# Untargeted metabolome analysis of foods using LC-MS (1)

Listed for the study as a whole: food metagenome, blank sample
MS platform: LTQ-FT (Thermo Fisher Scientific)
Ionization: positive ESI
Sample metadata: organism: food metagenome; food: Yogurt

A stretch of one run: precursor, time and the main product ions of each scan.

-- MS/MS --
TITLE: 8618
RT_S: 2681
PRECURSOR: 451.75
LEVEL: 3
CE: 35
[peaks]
358.891:1
393.281:14
402.236:1
428.822:5
434.080:4
437.786:6
442.654:100
443.482:4

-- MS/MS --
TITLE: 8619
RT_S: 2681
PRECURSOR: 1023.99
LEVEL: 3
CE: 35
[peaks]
590.999:17
777.483:10
823.727:7
838.731:6
898.180:8
899.770:8
905.215:7
919.906:8
925.577:13
944.768:16
947.899:6
948.552:13
954.219:40
957.600:6
960.466:24
963.440:6
965.272:9
969.340:12
970.742:6
975.009:100
976.912:10
980.985:9
986.564:17
991.433:10
992.271:7
1002.656:33
1009.559:14
1012.385:10

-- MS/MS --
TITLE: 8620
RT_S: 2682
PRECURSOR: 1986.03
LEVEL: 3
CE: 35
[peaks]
1781.736:9
1795.417:4
1844.085:3
1863.233:15
1876.116:26
1883.641:4
1891.660:4
1909.297:4
1910.432:5
1923.332:6
1926.043:28
1927.239:15
1928.179:10
1929.472:4
1940.952:10
1945.090:8
1947.560:4
1951.395:4
1956.623:3
1959.223:6
1961.328:8
1962.991:13
1964.171:15
1968.530:4
1973.574:42
1977.162:100
1978.867:29
1983.920:6

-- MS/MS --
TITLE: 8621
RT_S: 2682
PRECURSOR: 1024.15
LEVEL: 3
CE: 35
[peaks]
330.380:4
391.344:5
478.212:14
574.712:4
691.674:4
764.793:13
841.413:16
853.836:9
914.530:6
916.812:12
920.385:7
922.402:29
932.616:4
938.766:14
939.433:19
942.814:4
948.337:58
949.568:7
954.073:27
960.616:19
969.686:35
975.183:100
979.191:16
986.796:36
992.022:12
1002.963:59
1003.904:17
1008.967:18

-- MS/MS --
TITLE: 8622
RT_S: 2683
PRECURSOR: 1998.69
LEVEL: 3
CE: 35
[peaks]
1819.822:15
1838.327:8
1844.522:20
1852.494:10
1899.333:12
1902.697:7
1914.155:9
1926.361:7
1935.844:15
1948.416:12
1960.376:8
1963.800:14
1968.725:61
1974.670:26
1977.262:13
1979.183:100
1980.207:17
1981.235:19
1983.213:17
1984.741:7
1986.093:7
1987.423:15
1989.268:7
1990.440:22
1992.120:40
1994.698:37
1995.778:38
1996.470:18

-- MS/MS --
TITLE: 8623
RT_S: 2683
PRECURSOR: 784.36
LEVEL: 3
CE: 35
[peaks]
236.832:22
251.098:4
278.496:3
356.338:5
392.136:5
432.597:8
471.449:7
480.475:12
485.141:15
541.710:9
573.561:3
574.387:18
624.072:24
673.477:37
685.478:3
691.794:72
704.836:20
709.776:23
710.482:5
711.581:16
714.384:44
734.820:58
735.741:42
740.672:27
746.376:32
747.474:6
763.302:100
774.911:76

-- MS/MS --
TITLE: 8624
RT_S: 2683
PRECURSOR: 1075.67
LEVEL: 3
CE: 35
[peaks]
557.055:14
673.556:16
716.464:38
739.609:84
744.724:12
777.448:15
905.415:52
906.471:38
915.045:21
923.469:51
927.659:30
943.581:20
953.544:10
954.842:38
970.555:87
977.436:10
1002.161:51
1004.685:16
1018.328:23
1020.297:59
1027.343:23
1029.242:17
1045.222:20
1046.560:29
1052.731:44
1057.620:44
1061.643:100
1062.457:65

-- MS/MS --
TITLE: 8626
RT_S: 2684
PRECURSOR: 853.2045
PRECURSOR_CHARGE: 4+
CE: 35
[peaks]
341.222:4
792.767:1
794.729:4
799.981:1
926.259:1
975.075:11
1018.302:1
1024.187:100
1025.191:1
1029.413:1
1056.529:8
1057.156:1
1297.395:2
1914.671:1
1916.617:2
1920.221:1
1923.606:1
1949.807:3
1952.995:2
1956.755:1
1980.294:3
1981.936:10
1983.360:1
1990.441:2
1996.918:1
1998.416:4
1999.491:1

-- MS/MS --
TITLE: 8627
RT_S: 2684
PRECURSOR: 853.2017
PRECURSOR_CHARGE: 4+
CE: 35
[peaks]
794.553:17
975.230:12
1024.177:100
1056.568:13
1876.068:10
1932.906:13
1939.937:7
1942.906:36
1947.284:20
1952.314:7
1954.600:11
1964.177:10
1964.877:37
1965.827:33
1966.634:9
1967.329:10
1969.552:12
1973.076:35
1976.775:47
1978.042:8
1979.072:25
1982.442:21
1985.772:14
1988.162:7
1988.937:6
1995.485:34
1996.962:33
1999.903:50

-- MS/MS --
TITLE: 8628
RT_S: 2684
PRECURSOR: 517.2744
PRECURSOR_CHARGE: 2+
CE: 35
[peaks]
318.131:3
393.290:6
394.184:3
437.878:4
442.660:100
443.675:3
451.647:62
499.445:2
508.308:8
640.389:7
716.395:12
785.370:6
803.472:3
902.702:3

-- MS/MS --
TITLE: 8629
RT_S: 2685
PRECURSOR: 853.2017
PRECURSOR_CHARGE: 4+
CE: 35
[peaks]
341.244:5
488.322:1
792.757:2
794.717:4
799.982:2
948.646:1
974.856:2
975.504:9
1018.365:3
1024.259:100
1026.264:1
1029.634:1
1056.682:7
1914.345:2
1952.884:1
1974.323:2
1977.072:1
1983.018:3
1984.521:3
1988.854:3
1998.948:1

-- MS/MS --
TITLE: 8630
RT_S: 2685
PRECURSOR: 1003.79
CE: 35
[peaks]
583.165:13
596.491:11
705.746:35
715.656:14
751.471:25
803.416:21
837.314:43
838.432:35
843.558:13
857.167:28
865.744:15
871.820:44
873.685:38
881.194:19
881.824:100
884.235:21
911.075:19
931.524:46
938.040:68
953.746:14
958.153:17
967.143:21
970.386:14
972.216:30
985.457:24
986.179:13
988.287:78
989.226:14

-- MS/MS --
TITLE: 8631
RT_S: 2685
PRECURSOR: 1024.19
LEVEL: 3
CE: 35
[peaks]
478.192:6
673.141:4
899.264:12
910.944:6
912.558:9
916.360:13
917.246:4
921.621:7
926.080:5
931.319:11
932.730:10
938.987:10
940.733:4
942.214:10
943.605:6
945.588:4
948.492:18
953.951:19
969.370:8
975.040:100
976.469:5
980.956:6
984.901:8
986.373:15
993.660:6
996.944:11
1002.726:56
1009.058:30

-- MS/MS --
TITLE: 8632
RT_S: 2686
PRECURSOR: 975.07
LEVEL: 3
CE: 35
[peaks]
256.939:26
376.132:15
478.093:46
479.503:17
718.547:17
788.420:23
861.766:30
872.930:39
875.103:41
880.574:23
885.735:33
898.577:16
899.476:42
902.720:45
903.884:18
905.729:19
908.574:21
914.285:15
916.745:16
922.542:29
925.620:91
926.368:24
931.379:19
943.270:22
948.559:71
953.748:70
957.612:100
959.949:16

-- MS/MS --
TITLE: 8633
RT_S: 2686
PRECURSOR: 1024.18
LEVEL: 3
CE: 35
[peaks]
347.089:8
478.256:25
573.273:8
625.471:11
626.625:11
673.439:11
689.433:9
804.543:9
838.638:9
870.625:18
899.610:11
926.572:9
939.189:38
948.356:28
953.467:31
954.153:15
960.757:17
961.430:11
963.401:23
974.999:100
980.364:8
981.453:19
986.236:16
993.536:18
999.760:8
1002.807:98
1012.380:18
1013.131:10

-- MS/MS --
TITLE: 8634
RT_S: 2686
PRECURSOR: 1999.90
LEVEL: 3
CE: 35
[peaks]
1847.025:12
1849.663:8
1861.011:20
1871.632:5
1884.438:4
1886.956:5
1902.260:25
1914.760:4
1916.826:10
1930.362:6
1940.853:11
1943.208:5
1959.428:20
1960.340:6
1963.225:12
1964.366:16
1969.350:6
1974.106:100
1976.378:6
1980.735:6
1982.983:23
1983.927:4
1985.250:9
1989.482:27
1994.260:6
1995.151:17
1996.407:12
1997.318:19

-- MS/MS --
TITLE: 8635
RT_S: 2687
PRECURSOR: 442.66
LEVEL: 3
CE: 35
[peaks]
268.104:1
303.242:2
323.183:3
358.641:8
359.249:1
364.563:2
393.227:100
410.960:1
415.061:2
428.728:6
434.283:1

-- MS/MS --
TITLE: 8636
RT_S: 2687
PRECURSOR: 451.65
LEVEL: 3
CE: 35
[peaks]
388.320:1
393.218:14
402.396:2
428.686:3
437.800:7
438.438:1
442.694:100
443.620:2
445.010:1

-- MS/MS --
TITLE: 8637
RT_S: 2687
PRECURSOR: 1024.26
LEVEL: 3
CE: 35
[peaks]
478.260:9
645.619:4
827.071:4
846.838:4
850.278:7
890.359:6
896.217:5
899.359:11
910.629:5
916.219:8
917.140:5
932.874:10
939.021:9
944.872:7
948.330:20
954.161:48
965.513:6
969.280:7
975.204:100
986.145:16
986.762:12
993.438:7
996.962:11
1002.886:94
1003.917:5
1008.986:18
1009.787:10
1012.483:12

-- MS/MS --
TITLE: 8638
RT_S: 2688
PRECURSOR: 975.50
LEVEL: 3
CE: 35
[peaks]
365.119:13
452.049:18
465.856:10
478.542:12
524.577:11
542.456:9
841.474:19
889.811:18
892.825:14
893.867:10
899.308:22
905.384:65
913.421:10
914.345:19
917.444:31
919.905:25
920.767:17
925.371:32
926.020:62
927.916:22
931.224:45
931.835:14
936.849:10
944.273:25
953.822:100
954.763:51
960.956:18
963.323:52

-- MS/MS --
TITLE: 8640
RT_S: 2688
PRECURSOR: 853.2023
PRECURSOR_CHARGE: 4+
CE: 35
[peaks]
794.804:9
975.319:14
1023.949:81
1844.642:6
1860.172:10
1873.129:45
1910.809:6
1920.642:9
1936.304:18
1943.899:12
1955.953:12
1956.617:10
1957.729:8
1960.515:7
1964.074:20
1965.993:8
1966.757:12
1969.137:10
1975.064:11
1976.793:9
1978.150:8
1980.204:100
1982.130:21
1985.987:27
1992.036:7
1993.167:57
1994.529:11
1995.819:30

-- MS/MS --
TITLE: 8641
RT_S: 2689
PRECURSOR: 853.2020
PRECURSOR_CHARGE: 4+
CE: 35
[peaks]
341.319:6
488.181:1
792.826:2
794.739:7
816.989:1
926.021:1
931.261:1
975.130:13
1014.902:1
1018.055:2
1024.175:100
1025.991:1
1029.605:2
1056.538:6
1297.012:1
1916.963:1
1926.047:2
1947.114:2
1961.427:3
1966.834:2
1970.884:4
1973.796:1
1976.677:2
1981.648:2
1982.544:1
1991.372:4
1995.967:1
1997.384:2

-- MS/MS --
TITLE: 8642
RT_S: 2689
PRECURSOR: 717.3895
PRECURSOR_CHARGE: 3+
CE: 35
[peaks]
295.261:2
581.849:4
594.133:3
619.509:32
620.170:2
624.316:3
648.138:2
657.248:65
658.282:2
699.085:3
763.170:2
798.891:5
836.220:3
872.241:15
928.797:77
935.691:2
985.332:100
986.380:2
1937.871:3
1948.414:4
1962.446:2
1979.033:18
1983.017:2
1987.369:6
1989.513:9
1996.851:2
1997.854:4
1999.477:2

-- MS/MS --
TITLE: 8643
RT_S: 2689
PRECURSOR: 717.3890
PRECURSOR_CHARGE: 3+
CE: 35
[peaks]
581.717:3
594.078:3
619.509:34
657.157:58
658.146:3
698.923:5
763.150:2
798.598:6
835.963:2
855.105:2
863.984:2
872.088:11
888.422:2
911.543:2
920.998:2
928.622:66
935.614:2
985.185:100
1017.185:2
1922.517:2
1959.956:2
1970.058:7
1973.912:2
1981.593:16
1983.809:14
1985.754:2
1993.088:5
1995.787:2

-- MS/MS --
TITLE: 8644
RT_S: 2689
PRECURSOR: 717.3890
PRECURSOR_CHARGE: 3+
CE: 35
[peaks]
581.978:5
594.218:2
619.663:28
633.627:2
647.916:2
657.371:79
698.964:2
763.321:3
798.798:7
799.593:2
872.308:15
873.180:2
928.840:66
929.710:13
936.505:2
985.420:100
986.214:16
1934.609:6
1935.249:2
1937.520:3
1940.703:4
1947.790:3
1958.841:3
1964.200:7
1972.480:5
1980.083:2
1983.054:2
1995.587:5

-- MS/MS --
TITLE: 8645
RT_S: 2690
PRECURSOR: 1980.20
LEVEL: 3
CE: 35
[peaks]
1826.972:6
1863.352:9
1890.688:8
1897.736:8
1906.579:6
1919.565:14
1920.360:15
1925.998:12
1928.974:13
1935.093:5
1935.766:7
1945.107:6
1946.326:13
1948.007:7
1953.451:22
1957.406:21
1960.262:18
1961.801:94
1963.842:24
1964.858:7
1965.462:23
1969.700:13
1971.068:52
1971.912:16
1972.779:4
1974.820:9
1976.716:6
1977.560:100

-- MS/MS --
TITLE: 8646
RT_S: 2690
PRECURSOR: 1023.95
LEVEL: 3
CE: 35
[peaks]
339.049:7
348.121:19
365.111:15
573.244:19
847.121:33
874.569:40
886.773:29
919.991:22
948.248:15
959.190:20
964.880:17
974.927:100
996.986:26
1000.184:8
1002.654:44

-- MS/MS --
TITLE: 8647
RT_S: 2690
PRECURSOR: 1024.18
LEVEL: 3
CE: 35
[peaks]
478.234:7
689.525:6
849.870:5
855.736:9
892.640:7
899.267:6
902.299:5
905.432:7
916.877:26
920.136:4
933.169:12
939.378:5
941.058:6
948.477:32
949.546:8
954.086:33
959.776:5
969.205:9
975.101:100
977.141:6
982.538:5
986.387:18
989.613:6
993.429:13
996.980:10
1002.846:67
1009.060:32
1012.644:5

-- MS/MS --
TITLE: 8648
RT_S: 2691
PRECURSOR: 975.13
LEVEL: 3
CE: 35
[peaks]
438.166:5
450.474:9
478.442:12
496.287:10
526.199:6
542.388:10
690.507:25
752.932:12
868.321:31
878.230:19
887.105:31
893.778:14
899.072:19
909.115:41
913.268:10
914.540:28
916.120:67
920.302:5
921.875:55
925.536:19
926.620:25
928.037:27
931.379:67
933.299:6
944.868:10
947.628:100
954.017:86
956.355:8

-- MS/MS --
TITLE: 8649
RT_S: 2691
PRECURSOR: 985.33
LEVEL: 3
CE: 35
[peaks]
412.589:13
601.323:11
757.785:15
764.880:11
765.848:11
783.615:15
805.583:15
829.354:12
836.391:24
838.543:15
846.525:18
855.321:87
872.603:14
880.226:13
888.458:23
900.117:11
912.447:17
919.578:21
920.505:10
927.146:13
928.219:11
928.866:77
935.839:60
949.844:20
962.413:18
966.477:14
967.860:40
971.355:100

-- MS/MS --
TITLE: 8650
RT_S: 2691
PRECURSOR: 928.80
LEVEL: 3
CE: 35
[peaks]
557.503:25
670.497:31
675.823:22
714.124:24
741.335:28
757.180:31
770.690:21
772.380:27
779.687:43
798.316:26
799.008:56
815.055:41
829.243:58
843.672:20
855.715:35
864.073:19
864.968:37
870.099:22
870.968:29
871.879:30
879.123:45
888.467:53
891.026:23
906.195:100
907.266:19
911.124:76
914.828:72
919.840:41

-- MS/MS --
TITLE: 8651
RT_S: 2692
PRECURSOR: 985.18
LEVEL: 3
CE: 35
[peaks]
699.238:20
755.501:20
757.629:17
797.413:22
799.152:28
805.383:17
819.583:18
832.988:24
836.202:30
837.762:33
846.455:18
855.245:63
876.171:17
888.601:34
911.569:17
918.954:17
919.586:30
921.208:37
926.571:27
928.695:100
929.679:21
935.634:75
962.821:49
964.287:26
966.881:30
967.702:21
971.167:48
976.295:46

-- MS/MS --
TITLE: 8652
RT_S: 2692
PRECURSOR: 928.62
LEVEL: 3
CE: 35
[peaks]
460.109:11
557.468:14
559.666:14
628.485:24
630.488:11
658.425:14
698.776:19
722.957:26
740.728:11
749.023:22
772.615:10
779.685:14
789.802:30
798.524:41
814.869:12
819.589:22
843.715:25
855.177:32
863.241:27
864.938:21
870.518:21
872.117:11
879.152:32
888.627:26
890.738:44
906.138:35
911.232:30
914.627:100

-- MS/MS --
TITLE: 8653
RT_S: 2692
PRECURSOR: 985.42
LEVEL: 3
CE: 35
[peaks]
412.122:20
644.637:27
763.082:26
765.459:19
779.774:48
783.710:23
819.554:24
836.004:95
855.346:89
870.875:41
872.381:30
885.742:74
886.585:28
888.328:37
898.903:19
900.404:24
919.422:29
926.703:38
927.822:28
928.655:100
935.968:96
947.228:39
954.101:29
963.202:41
966.603:19
968.003:50
971.403:67
976.632:59

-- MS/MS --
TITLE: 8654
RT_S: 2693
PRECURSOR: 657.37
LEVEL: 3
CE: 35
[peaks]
299.224:12
445.131:23
484.318:14
519.261:7
532.954:7
537.726:8
566.556:7
581.887:15
584.694:7
585.996:9
593.047:15
595.103:10
599.984:14
601.277:11
602.745:9
604.897:24
608.470:8
610.235:10
613.981:23
618.317:32
619.606:16
624.339:100
628.139:7
631.888:15
634.047:9
642.379:17
645.976:12
647.810:26

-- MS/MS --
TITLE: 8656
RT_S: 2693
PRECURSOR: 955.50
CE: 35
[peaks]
610.804:13
647.461:24
676.740:14
682.467:17
713.269:26
719.264:24
725.113:36
742.611:88
748.227:37
754.209:91
786.002:92
791.944:88
800.642:15
819.627:20
825.737:100
857.333:70
863.287:92
864.807:24
884.551:16
896.919:52
907.541:12
915.260:34
930.863:25
934.195:19
935.781:43
938.440:19
939.424:18
941.827:37

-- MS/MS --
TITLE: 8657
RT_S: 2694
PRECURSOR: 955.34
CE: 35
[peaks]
653.569:20
677.158:24
725.178:42
739.335:26
742.509:100
754.193:94
771.384:21
791.807:57
801.036:23
825.391:63
857.228:32
863.484:70
864.537:60
865.185:24
882.009:31
886.729:27
894.629:31
895.339:55
897.029:70
899.244:20
915.396:22
925.197:23
928.710:40
930.975:33
936.620:23
938.839:36
941.982:29
943.359:45

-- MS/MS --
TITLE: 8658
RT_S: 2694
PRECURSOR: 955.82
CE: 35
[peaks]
647.767:25
682.479:33
719.322:37
725.462:61
742.736:85
748.231:35
754.466:83
786.083:95
791.966:72
792.726:33
819.941:38
825.664:100
826.406:32
851.589:16
857.696:57
863.360:98
863.967:52
864.831:18
865.689:15
873.828:24
891.121:20
897.056:59
897.768:27
915.075:15
938.866:18
939.471:18
943.033:18
943.762:37

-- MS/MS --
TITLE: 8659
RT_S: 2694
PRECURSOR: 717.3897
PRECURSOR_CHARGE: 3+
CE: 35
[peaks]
295.138:2
581.948:4
619.566:29
624.219:2
648.225:2
657.297:59
658.023:2
699.057:3
763.224:3
798.883:6
872.201:15
926.735:2
928.812:67
985.374:100
986.301:2
1017.361:2
1897.074:1
1952.351:2
1965.303:2
1973.666:2
1974.920:5
1989.993:4
1992.386:2
1993.931:2
1995.435:1
1997.407:9
1998.372:4
1999.563:2

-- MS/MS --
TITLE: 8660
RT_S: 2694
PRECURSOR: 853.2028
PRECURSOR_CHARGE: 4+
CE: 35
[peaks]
341.326:4
488.350:1
768.577:1
792.798:3
794.663:7
795.414:4
926.051:2
948.562:1
975.260:15
1018.302:2
1019.039:1
1024.306:100
1029.617:2
1056.725:8
1916.472:2
1933.556:2
1936.923:4
1945.623:1
1961.692:2
1967.219:1
1980.906:1
1990.737:2

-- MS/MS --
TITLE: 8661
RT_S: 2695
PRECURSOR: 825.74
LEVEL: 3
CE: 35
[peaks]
316.794:9
693.904:54
714.618:60
716.618:7
770.726:100
776.273:50
813.527:64

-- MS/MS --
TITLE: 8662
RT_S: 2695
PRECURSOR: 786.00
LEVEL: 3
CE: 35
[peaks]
476.874:16
527.159:10
585.508:16
655.462:18
697.145:67
703.045:58
711.124:100
714.698:7
759.152:19

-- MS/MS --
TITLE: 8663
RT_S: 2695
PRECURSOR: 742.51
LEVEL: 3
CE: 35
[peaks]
222.621:10
302.024:36
371.551:61
479.414:10
555.034:68
561.290:41
612.934:14
666.286:10
668.010:45
694.410:45
696.592:29
725.234:59
728.442:100
733.694:76

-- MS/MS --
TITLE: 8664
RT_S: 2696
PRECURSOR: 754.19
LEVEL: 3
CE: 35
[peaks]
220.912:17
226.250:13
286.963:36
407.725:12
558.156:58
633.540:21
675.498:13
704.805:100

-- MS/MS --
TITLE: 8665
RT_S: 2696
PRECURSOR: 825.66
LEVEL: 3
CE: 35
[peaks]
377.203:8
389.133:20
421.090:9
431.085:12
454.132:8
489.490:59
501.490:15
579.769:29
673.297:32
680.348:45
690.447:8
711.543:43
714.691:26
737.838:69
742.702:36
748.193:42
749.858:18
758.787:13
766.552:78
770.289:12
782.329:34
791.950:7
802.130:34
807.911:37
811.148:100

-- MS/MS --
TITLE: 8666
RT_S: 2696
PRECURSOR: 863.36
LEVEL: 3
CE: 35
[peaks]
264.219:40
376.434:22
489.136:8
526.381:7
536.203:8
544.441:29
630.619:8
672.482:23
706.801:9
714.327:61
734.709:21
760.889:30
816.226:7
819.850:19
848.909:100
851.186:60

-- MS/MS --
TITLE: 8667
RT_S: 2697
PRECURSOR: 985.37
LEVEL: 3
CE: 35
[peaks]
643.570:32
672.543:28
699.373:21
714.567:39
743.566:30
779.388:21
780.908:24
798.475:52
846.110:33
854.037:22
855.036:81
855.666:23
876.915:22
888.249:39
900.604:22
919.777:60
920.733:52
926.775:29
928.514:59
929.188:64
935.531:75
936.206:54
947.827:32
962.805:49
966.569:27
967.561:26
971.297:100
976.435:34

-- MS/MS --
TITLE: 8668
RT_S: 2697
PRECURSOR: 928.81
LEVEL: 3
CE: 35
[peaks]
573.806:16
741.676:17
749.058:16
757.588:26
759.514:19
765.908:29
779.410:59
796.296:19
798.447:100
799.095:41
814.965:61
820.267:29
823.229:28
824.235:19
828.978:20
829.596:33
834.566:16
855.141:29
872.251:16
878.996:55
885.514:15
888.488:32
890.653:18
897.881:23
905.779:15
906.622:34
910.948:18
914.867:57

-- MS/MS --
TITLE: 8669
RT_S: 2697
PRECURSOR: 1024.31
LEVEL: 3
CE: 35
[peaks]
478.357:8
689.391:7
793.133:5
855.757:6
887.373:6
899.045:12
899.758:16
903.154:4
916.333:4
925.291:5
932.913:5
942.469:6
948.358:14
949.143:7
954.024:38
954.690:10
965.154:5
969.604:16
972.012:7
975.242:100
977.230:5
986.680:25
993.676:12
997.143:10
1002.995:70
1004.038:6
1006.682:6
1009.110:17

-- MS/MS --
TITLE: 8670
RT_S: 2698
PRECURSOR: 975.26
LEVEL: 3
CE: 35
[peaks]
331.277:32
461.338:14
478.178:100
542.542:60
622.428:20
741.635:12
753.436:11
809.719:9
819.625:23
844.312:54
855.591:89
896.047:57
899.631:10
910.368:45
917.006:32
925.740:11
926.360:47
931.933:42
937.289:61
938.367:17
952.493:44
954.139:38
956.387:20
958.003:43
960.566:68

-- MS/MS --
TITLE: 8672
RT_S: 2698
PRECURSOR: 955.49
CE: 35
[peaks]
647.687:13
682.408:19
719.165:14
725.211:60
742.458:95
748.291:19
754.343:77
770.625:12
780.066:13
786.262:57
791.984:95
792.842:12
819.652:20
825.458:51
826.066:30
848.112:16
857.388:32
863.374:100
864.559:38
890.713:16
896.979:63
897.607:24
899.210:13
915.508:16
929.624:23
935.370:16
939.233:15
943.335:14
